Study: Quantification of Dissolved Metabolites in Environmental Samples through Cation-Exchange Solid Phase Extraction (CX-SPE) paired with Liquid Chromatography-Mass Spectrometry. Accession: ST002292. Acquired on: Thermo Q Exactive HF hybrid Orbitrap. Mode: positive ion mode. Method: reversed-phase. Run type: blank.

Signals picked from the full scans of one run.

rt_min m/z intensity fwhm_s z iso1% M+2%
0.75 94.046 7.2e4 8 - - -
0.75 221.154 7.0e4 11 - - -
0.75 112.100 6.4e4 2 - - -
0.76 162.113 4.0e5 4 - - -
0.76 215.087 3.7e5 40 - - -
0.76 127.050 2.6e5 6 - - -
0.76 315.986 1.2e5 1 - - -
0.76 112.018 1.2e5 10 - - -
0.76 439.116 1.0e5 4 - - -
0.76 155.107 9.2e4 10 - - -
0.76 135.081 8.6e4 6 - - -
0.76 187.006 8.2e4 2 - - -
0.76 129.066 3.4e5 5 - - -
0.76 180.380 1.7e5 3 - - -
0.76 196.061 1.3e5 6 - - -
0.76 104.968 1.2e5 4 - - -
0.76 141.983 7.0e4 3 - - -
0.76 91.028 6.8e4 2 - - -
0.76 98.097 6.3e4 2 - - -
0.77 100.937 3.4e5 4 - - -
0.77 147.031 3.0e5 9 - - -
0.77 309.106 1.8e5 2 - - -
0.77 181.646 1.8e5 2 - - -
0.77 128.071 1.4e5 5 - - -
0.77 115.948 1.3e5 4 - - -
0.77 186.185 1.3e5 11 - - -
0.77 176.092 1.2e5 4 - - -
0.77 104.107 9.2e4 5 - - -
0.77 186.019 8.4e4 4 - - -
0.77 170.081 8.4e4 5 - - -
0.77 171.055 8.3e4 10 - - -
0.77 189.087 8.0e4 5 - - -
0.77 190.107 7.8e4 4 - - -
0.77 106.948 7.2e4 3 - - -
0.77 90.916 6.2e4 3 - - -
0.77 119.992 4.8e5 4 - - -
0.77 111.021 3.1e5 9 - - -
0.77 165.988 3.0e5 4 - - -
0.77 102.536 2.4e5 8 - - -
0.77 143.082 2.0e5 6 - - -
0.77 153.066 1.7e5 1 - - -
0.77 142.086 1.7e5 6 - - -
0.77 150.965 1.6e5 3 - - -
0.77 136.018 1.5e5 3 - - -
0.77 210.019 1.5e5 5 - - -
0.77 356.059 1.3e5 4 - - -
0.77 109.023 1.3e5 8 - - -
0.77 171.076 1.1e5 6 - - -
0.77 125.038 1.0e5 2 - - -
0.77 115.958 9.3e4 2 - - -
0.77 171.006 9.2e4 9 - - -
0.77 111.541 8.7e4 4 - - -
0.77 237.001 8.0e4 8 - - -
0.77 187.108 7.5e4 4 - - -
0.77 92.523 6.5e4 2 - - -
0.78 158.000 5.0e5 3 - - -
0.78 152.071 3.7e5 7 - - -
0.78 198.001 3.1e5 3 - - -
0.78 382.998 2.8e5 2 - - -
0.78 176.013 2.6e5 8 - - -
0.78 135.003 2.6e5 2 - - -
0.78 188.563 2.4e5 6 - - -
0.78 170.117 2.3e5 3 - - -
0.78 122.547 2.0e5 8 - - -
0.78 161.012 1.8e5 3 - - -
0.78 135.044 1.8e5 4 - - -
0.78 110.522 1.6e5 3 - - -
0.78 152.995 1.5e5 9 - - -
0.78 199.029 1.4e5 8 - - -
0.78 115.051 1.2e5 4 - - -
0.78 179.064 1.1e5 11 - - -
0.78 288.922 9.7e4 2 - - -
0.78 99.014 9.1e4 3 - - -
0.78 117.960 9.0e4 6 - - -
0.78 165.983 9.0e4 5 - - -
0.78 152.947 8.2e4 4 - - -
0.78 153.033 7.8e4 7 - - -
0.78 125.003 7.7e4 9 - - -
0.78 183.945 7.0e4 3 - - -
0.78 179.023 6.4e4 3 - - -
0.78 172.956 4.7e5 8 - - -
0.78 148.019 3.7e5 9 - - -
0.78 102.013 3.6e5 5 - - -
0.78 136.994 2.6e5 2 - - -
0.78 111.969 2.4e5 10 - - -
0.78 163.133 2.4e5 36 - - -
0.78 168.016 2.2e5 7 - - -
0.78 185.024 2.2e5 8 - - -
0.78 167.998 2.0e5 4 - - -
0.78 208.039 1.8e5 8 - - -
0.78 223.015 1.8e5 3 - - -
0.78 195.994 1.8e5 8 - - -
0.78 120.056 1.8e5 2 - - -
0.78 115.964 1.8e5 10 - - -
0.78 220.934 1.6e5 2 - - -
0.78 184.540 1.5e5 8 - - -
0.78 171.035 1.4e5 4 - - -
0.78 201.990 1.4e5 4 - - -
0.78 174.954 1.3e5 9 - - -
0.78 192.976 1.2e5 9 - - -
0.78 185.559 1.1e5 6 - - -
0.78 195.027 9.9e4 2 - - -
0.78 104.031 9.9e4 8 - - -
0.78 247.013 9.7e4 1 - - -
0.78 187.003 7.3e4 6 - - -
0.78 133.968 6.9e4 2 - - -
0.78 164.067 6.7e4 8 - - -
0.78 262.050 6.7e4 2 - - -
0.78 90.507 6.5e4 3 - - -
0.79 196.048 2.4e5 7 - - -
0.79 112.051 1.8e5 2 - - -
0.79 128.107 1.7e5 20 - - -
0.79 144.138 1.5e5 13 - - -
0.79 202.039 1.4e5 3 - - -
0.79 142.034 1.2e5 4 - - -
0.79 307.077 1.1e5 1 - - -
0.79 235.170 9.3e4 21 - - -
0.79 131.930 9.0e4 113 - - -
0.79 294.000 8.5e4 8 - - -
0.79 319.054 8.5e4 2 - - -
0.79 336.033 7.6e4 2 - - -
0.79 168.565 7.2e4 8 - - -
0.79 255.944 7.1e4 2 - - -
0.79 220.966 6.3e4 4 - - -
0.79 189.060 6.3e4 7 - - -
0.79 130.050 5.1e5 2 - - -
0.79 116.107 4.6e5 4 - - -
0.79 218.970 2.3e5 2 - - -
0.79 340.155 1.4e5 2 - - -
0.79 154.050 1.3e5 4 - - -
0.79 184.986 1.2e5 117 - - -
0.79 121.966 1.1e5 10 - - -
0.79 214.254 9.5e4 4 - - -
0.79 114.964 8.2e4 9 - - -
0.79 135.066 7.3e4 6 - - -
0.79 170.043 6.7e4 3 - - -
0.79 171.138 6.3e4 10 - - -
0.80 201.033 3.0e5 5 - - -
0.80 146.081 3.0e5 2 - - -
0.80 100.040 2.2e5 3 - - -
0.80 173.059 8.4e4 6 - - -
0.80 397.020 5.2e5 3 1 14 -
0.80 391.285 1.9e5 193 - - -
0.80 257.545 1.2e5 3 - - -
0.80 97.029 1.1e5 11 - - -
0.80 199.169 6.5e4 37 - - -
0.81 245.018 1.9e5 3 - - -
0.81 391.011 1.7e5 3 - - -
0.81 409.013 1.5e5 3 - - -
0.81 406.975 1.0e5 3 - - -
0.81 169.122 9.3e4 20 - - -
0.81 140.082 8.9e4 6 - - -
0.81 195.968 8.9e4 7 - - -
0.81 225.025 7.0e4 2 - - -
0.81 475.980 6.7e4 2 - - -
0.81 208.530 6.3e4 3 - - -
0.81 130.526 6.1e4 2 - - -
0.81 171.993 3.5e5 10 - - -
0.81 176.001 2.9e5 2 - - -
0.81 130.967 2.1e5 10 - - -
0.81 727.086 2.0e5 2 - - -
0.81 214.016 1.9e5 3 - - -
0.81 372.029 1.8e5 2 - - -
0.81 437.008 1.6e5 3 - - -
0.81 743.051 1.3e5 2 - - -
0.81 374.040 1.3e5 3 - - -
0.81 276.971 1.3e5 2 - - -
0.81 473.005 1.2e5 3 - - -
0.81 458.990 1.2e5 3 - - -
0.81 391.003 1.2e5 3 - - -
0.81 478.035 9.5e4 3 - - -
0.81 291.989 9.4e4 3 - - -
0.81 217.534 8.8e4 4 - - -
0.81 273.979 8.3e4 2 - - -
0.81 236.533 8.0e4 4 - - -
0.81 317.998 7.8e4 3 - - -
0.81 749.068 7.4e4 2 - - -
0.81 294.981 7.0e4 2 - - -
0.81 115.087 7.0e4 3 - - -
0.81 149.060 6.6e4 34 - - -
0.82 146.081 2.5e5 3 - - -
0.82 224.504 2.5e5 3 - - -
0.82 110.522 1.6e5 3 - - -
0.82 323.059 1.3e5 4 - - -
0.82 205.010 1.2e5 3 - - -
0.82 228.106 1.1e5 98 - - -
0.82 174.149 8.4e4 6 - - -
0.82 173.092 1.5e5 6 - - -
0.82 302.546 1.5e5 3 - - -
0.82 155.054 1.4e5 4 - - -
0.82 137.988 1.4e5 9 - - -
0.82 229.043 1.2e5 2 - - -
0.82 103.087 1.1e5 4 - - -
0.82 442.952 1.0e5 3 - - -
0.82 172.977 9.7e4 11 - - -
0.82 163.039 9.4e4 15 - - -
0.82 157.122 8.7e4 11 - - -
0.82 415.031 6.4e4 3 - - -
0.82 451.973 6.2e4 2 - - -
0.83 218.984 1.3e5 8 - - -
0.83 136.062 1.2e5 5 - - -
0.83 126.055 1.0e5 5 - - -
0.83 152.118 8.4e4 1 - - -
0.83 92.523 7.1e4 4 - - -
0.83 281.497 6.4e4 3 - - -
0.83 182.050 6.1e4 2 - - -
0.83 99.014 9.1e4 2 - - -
0.83 202.017 8.3e4 1 - - -
0.84 199.988 4.4e5 6 - - -
0.84 148.977 2.9e5 9 - - -
0.84 114.972 1.7e5 8 - - -
0.84 180.073 1.1e5 6 - - -
0.84 114.967 9.1e4 8 - - -
0.84 97.515 8.1e4 9 - - -
0.84 163.075 6.2e4 6 - - -
0.84 178.991 6.2e4 5 - - -
0.85 176.972 3.2e5 153 - - -
0.85 173.030 2.6e5 9 - - -
0.85 222.529 1.1e5 2 - - -
0.85 111.985 8.3e4 6 - - -
0.85 354.033 8.1e4 35 - - -
0.85 255.944 6.9e4 4 - - -
0.85 130.098 6.7e4 3 - - -
0.85 128.951 3.9e5 8 - - -
0.85 98.024 2.6e5 3 - - -
0.85 169.977 1.6e5 8 - - -
0.85 269.125 1.3e5 7 - - -
0.85 192.160 1.1e5 3 - - -
0.86 218.975 1.4e5 7 - - -
0.86 227.983 7.9e4 3 - - -
0.86 138.016 6.8e4 2 - - -
0.86 191.023 1.3e5 7 - - -
0.86 99.014 8.4e4 2 - - -
0.87 107.071 1.2e5 6 - - -
0.87 156.966 7.1e4 7 - - -
0.87 125.082 7.1e4 10 - - -
0.87 167.107 6.3e4 7 - - -
0.87 102.531 7.2e4 3 - - -
0.87 195.959 7.0e4 8 - - -
0.87 220.051 6.5e4 6 - - -
0.88 124.097 1.3e5 4 - - -
0.88 109.065 1.2e5 5 - - -
0.88 146.118 1.1e5 3 - - -
0.89 186.956 3.5e5 172 - - -
0.89 143.118 2.2e5 3 - - -
0.89 295.006 2.0e5 2 - - -
0.89 255.044 1.0e5 2 - - -
0.89 139.075 9.6e4 11 - - -
0.89 290.001 9.1e4 2 - - -
0.89 271.990 8.6e4 1 - - -
0.89 218.970 8.3e4 2 - - -
0.89 167.093 8.1e4 2 - - -
0.89 298.042 6.7e4 8 - - -
0.89 146.092 5.1e5 2 - - -
0.89 134.118 4.3e5 2 - - -
0.89 121.053 4.0e5 2 - - -
0.89 120.981 1.9e5 152 - - -
0.89 180.087 1.6e5 4 - - -
0.89 149.940 1.4e5 150 - - -
0.89 189.073 1.2e5 2 - - -
0.89 316.053 9.4e4 5 - - -
0.89 139.963 6.3e4 3 - - -
0.90 99.068 4.0e5 1 - - -
0.90 97.084 3.8e5 1 - - -
0.90 142.123 2.4e5 2 - - -
0.90 126.092 2.3e5 2 - - -
0.90 104.107 2.2e5 2 - - -
0.90 90.948 2.0e5 17 - - -
0.90 152.068 2.0e5 1 - - -
0.90 200.973 1.6e5 101 - - -
0.90 142.996 1.6e5 45 - - -
0.90 104.071 1.5e5 4 - - -
0.90 159.011 1.4e5 65 - - -
0.90 112.051 1.0e5 1 - - -
0.90 218.175 8.6e4 1 - - -
0.90 223.064 7.0e4 4 - - -
0.90 110.526 5.2e5 2 - - -
0.90 216.033 4.7e5 2 - - -
0.90 118.027 4.3e5 1 - - -
0.90 102.128 4.3e5 2 - - -
0.90 170.081 2.9e5 2 - - -
0.90 126.055 2.8e5 2 - - -
0.90 211.108 2.8e5 2 - - -
0.90 167.549 2.8e5 23 - - -
0.90 123.056 2.4e5 2 - - -
0.90 127.050 1.8e5 2 - - -
0.90 274.038 1.5e5 2 - - -
0.90 151.087 1.5e5 2 - - -
0.90 162.076 1.5e5 2 - - -
0.90 207.012 1.5e5 3 - - -
0.90 180.066 1.5e5 1 - - -
0.90 199.108 1.4e5 2 - - -
0.90 157.097 1.1e5 3 - - -
0.90 106.066 9.8e4 2 - - -
0.90 108.045 7.8e4 12 - - -
0.90 184.060 6.2e4 2 - - -
0.91 191.082 4.7e5 1 - - -
0.91 138.091 4.7e5 2 - - -
0.91 104.043 4.5e5 2 - - -
0.91 172.097 4.1e5 2 - - -
0.91 105.049 3.9e5 2 - - -
0.91 119.531 3.2e5 3 - - -
0.91 173.100 2.7e5 1 - - -
0.91 112.076 2.2e5 3 - - -
0.91 140.070 2.0e5 2 - - -
0.91 159.113 2.0e5 1 - - -
0.91 167.023 2.0e5 3 - - -
0.91 156.102 2.0e5 2 - - -
0.91 165.102 1.8e5 2 - - -
0.91 175.050 1.6e5 2 - - -
0.91 222.984 1.5e5 2 - - -
0.91 185.092 1.5e5 2 - - -
0.91 109.076 1.5e5 2 - - -
0.91 263.003 1.4e5 2 - - -
0.91 101.108 1.4e5 1 - - -
0.91 208.097 1.3e5 2 - - -
0.91 880.853 1.3e5 2 - - -
0.91 213.124 1.3e5 2 - - -
0.91 196.061 1.3e5 2 - - -
0.91 201.026 1.3e5 3 - - -
0.91 149.035 1.2e5 10 - - -
0.91 148.039 1.2e5 4 - - -
0.91 188.128 1.1e5 7 - - -
0.91 204.087 1.1e5 2 - - -
0.91 214.907 1.1e5 9 - - -
0.91 187.108 1.1e5 2 - - -
0.91 213.277 1.0e5 6 - - -
0.91 174.076 1.0e5 2 - - -
0.91 182.118 1.0e5 6 - - -
0.91 169.061 1.0e5 2 - - -
0.91 196.553 9.9e4 3 - - -
0.91 184.133 9.6e4 4 - - -
0.91 157.061 9.5e4 2 - - -
0.91 214.254 9.3e4 8 - - -
0.91 181.061 9.3e4 2 - - -
0.91 164.071 9.3e4 1 - - -
0.91 123.117 8.5e4 26 - - -
0.91 192.077 7.4e4 2 - - -
0.91 211.072 7.2e4 2 - - -
0.91 133.541 5.2e5 3 - - -
0.91 482.001 5.0e5 1 - - -
0.91 484.068 4.8e5 2 - - -
0.91 155.082 4.6e5 2 - - -
0.91 245.981 3.7e5 2 - - -
0.91 397.025 3.5e5 1 - - -
0.91 340.028 3.5e5 2 - - -
0.91 478.050 3.3e5 1 - - -
0.91 563.026 3.1e5 2 - - -
0.91 218.005 3.0e5 3 - - -
0.91 160.097 2.9e5 3 - - -
0.91 299.001 2.9e5 2 - - -
0.91 380.026 2.6e5 2 - - -
0.91 222.527 2.5e5 3 - - -
0.91 317.012 2.5e5 2 - - -
0.91 243.044 2.3e5 2 - - -
0.91 362.016 2.2e5 1 - - -
0.91 190.107 2.1e5 2 - - -
0.91 191.009 2.0e5 1 - - -
0.91 324.084 1.9e5 2 - - -
0.91 115.047 1.9e5 1 - - -
0.91 246.187 1.7e5 2 - - -
0.91 161.006 1.7e5 3 - - -
0.91 396.018 1.7e5 1 - - -
0.91 119.025 1.7e5 1 - - -
0.91 219.044 1.7e5 1 - - -
0.91 137.071 1.7e5 2 - - -
0.91 405.110 1.6e5 2 - - -
0.91 200.128 1.6e5 3 - - -
0.91 198.113 1.5e5 2 - - -
0.91 368.023 1.4e5 2 - - -
0.91 144.066 1.4e5 2 - - -
0.91 326.996 1.2e5 2 - - -
0.91 225.022 1.2e5 3 - - -
0.91 280.991 1.1e5 2 - - -
0.91 183.077 9.7e4 1 - - -
0.91 137.060 9.5e4 13 - - -
0.91 209.092 8.0e4 2 - - -
0.91 210.076 8.0e4 2 - - -
0.91 228.123 7.3e4 2 - - -
0.91 209.045 7.3e4 3 - - -
0.91 178.010 7.0e4 2 - - -
0.92 363.044 5.1e5 2 - - -
0.92 131.039 5.0e5 3 - - -
0.92 139.538 4.9e5 2 - - -
0.92 220.043 4.0e5 3 - - -
0.92 99.018 3.9e5 2 - - -
0.92 127.527 3.8e5 2 - - -
0.92 243.059 3.7e5 3 - - -
0.92 214.026 3.6e5 2 - - -
0.92 116.522 3.3e5 2 - - -
0.92 277.040 3.2e5 2 - - -
0.92 122.060 3.0e5 34 - - -
0.92 144.102 2.9e5 2 - - -
0.92 276.034 2.7e5 1 - - -
0.92 197.027 2.6e5 3 - - -
0.92 213.019 2.3e5 2 - - -
0.92 242.020 2.2e5 2 - - -
0.92 98.012 2.1e5 2 - - -
0.92 125.060 1.9e5 2 - - -
0.92 99.031 1.9e5 2 - - -
